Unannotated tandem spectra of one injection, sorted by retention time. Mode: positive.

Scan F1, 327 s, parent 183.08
s 25-100%: 105.0338; 113.9639; 183.0805
m 5-25%: 131.9741; 141.9584; 159.9692
w 0-5%: 90.9482; 155.9746

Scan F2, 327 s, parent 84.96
s 25-100%: 84.9601
m 5-25%: 85.0289; 85.0651
w 0-5%: 85.0402; 85.0514

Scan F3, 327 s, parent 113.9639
s 25-100%: 90.9482; 113.9639
m 5-25%: 96.0813
w 0-5%: 91.0015; 108.9586

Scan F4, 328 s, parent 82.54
s 25-100%: 80.0351

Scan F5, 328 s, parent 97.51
s 25-100%: 86.0069
m 5-25%: 88.9527; 90.1260; 90.9481

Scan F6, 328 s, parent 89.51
s 25-100%: 87.0046

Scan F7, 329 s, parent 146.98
s 25-100%: 123.9644
m 5-25%: 105.9541; 124.0149

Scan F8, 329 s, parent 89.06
s 25-100%: 87.0045

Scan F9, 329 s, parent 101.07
s 25-100%: 83.0497; 101.0715
m 5-25%: 84.0893; 89.0024
w 0-5%: 82.0117; 98.0077

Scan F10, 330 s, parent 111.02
s 25-100%: 88.0047; 97.0099
m 5-25%: 87.0045
w 0-5%: 83.0496; 93.0705

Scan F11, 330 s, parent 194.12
s 25-100%: 135.0441; 194.1173
m 5-25%: 141.9702; 170.9731
w 0-5%: 82.9336; 107.0490; 142.9780; 152.9626; 156.9570

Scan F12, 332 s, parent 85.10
s 25-100%: 84.9602
m 5-25%: 85.0289; 85.0652
w 0-5%: 85.0514

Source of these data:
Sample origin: Streptomyces albus
MS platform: Q Exactive
Preparation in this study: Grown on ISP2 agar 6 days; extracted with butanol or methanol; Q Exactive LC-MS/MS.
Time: 6 days
Extract: methanol
Strain: J1074
Medium: ISP2 agar
Study: Streptomyces albus J1074
